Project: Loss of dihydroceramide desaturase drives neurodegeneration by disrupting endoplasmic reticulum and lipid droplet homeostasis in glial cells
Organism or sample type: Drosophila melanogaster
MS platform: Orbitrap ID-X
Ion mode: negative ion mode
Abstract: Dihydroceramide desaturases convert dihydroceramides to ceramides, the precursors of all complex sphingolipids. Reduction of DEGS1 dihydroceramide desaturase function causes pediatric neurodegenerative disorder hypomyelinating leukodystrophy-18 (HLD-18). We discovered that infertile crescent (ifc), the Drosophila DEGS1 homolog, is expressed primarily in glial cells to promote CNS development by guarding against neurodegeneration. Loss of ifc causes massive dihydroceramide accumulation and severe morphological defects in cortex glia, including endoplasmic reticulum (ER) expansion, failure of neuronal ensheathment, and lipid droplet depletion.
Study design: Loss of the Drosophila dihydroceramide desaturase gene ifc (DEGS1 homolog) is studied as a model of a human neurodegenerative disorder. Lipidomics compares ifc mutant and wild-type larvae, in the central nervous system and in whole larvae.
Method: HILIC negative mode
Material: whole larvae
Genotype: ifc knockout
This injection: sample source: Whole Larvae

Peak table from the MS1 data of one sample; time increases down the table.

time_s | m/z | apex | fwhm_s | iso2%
347 | 383.114 | 1.2e4 | 6 | -
347 | 664.119 | 6.5e4 | 6 | -
347 | 272.089 | 5.4e4 | 8 | -
347 | 328.058 | 3.8e4 | 9 | -
347 | 307.074 | 2.9e4 | 6 | -
348 | 91.022 | 9.2e4 | 9 | -
348 | 74.025 | 4.2e4 | 8 | -
348 | 261.073 | 1.9e4 | 6 | -
348 | 94.982 | 2.1e4 | 5 | -
348 | 331.555 | 1.9e4 | 6 | -
348 | 117.024 | 1.2e4 | 13 | -
349 | 664.120 | 5.2e4 | 4 | -
349 | 71.014 | 1.5e5 | 2 | -
350 | 130.051 | 9.4e4 | 5 | -
350 | 306.087 | 2.4e4 | 4 | -
351 | 189.088 | 4.8e4 | 8 | -
351 | 83.025 | 4.2e4 | 7 | -
351 | 173.489 | 2.6e4 | 8 | -
351 | 403.556 | 1.5e4 | 3 | -
351 | 323.028 | 1.4e4 | 5 | -
351 | 91.022 | 9.1e4 | 3 | -
351 | 76.970 | 7.0e4 | 12 | -
351 | 146.050 | 5.7e4 | 10 | -
351 | 190.018 | 1.9e4 | 4 | -
351 | 283.104 | 1.5e4 | 9 | -
352 | 112.040 | 7.4e4 | 7 | -
352 | 87.009 | 3.9e4 | 5 | -
352 | 323.097 | 2.6e4 | 6 | -
352 | 367.052 | 1.7e4 | 2 | -
352 | 154.065 | 3.4e4 | 3 | -
353 | 93.009 | 1.7e5 | 4 | -
353 | 118.051 | 1.1e5 | 6 | -
353 | 358.033 | 9.8e4 | 5 | -
353 | 155.059 | 8.7e4 | 3 | -
353 | 402.006 | 3.2e4 | 6 | -
353 | 89.037 | 1.8e4 | 7 | -
353 | 362.994 | 1.5e4 | 5 | -
354 | 91.022 | 8.5e4 | 4 | -
354 | 402.004 | 3.6e4 | 3 | -
354 | 96.970 | 2.8e4 | 10 | -
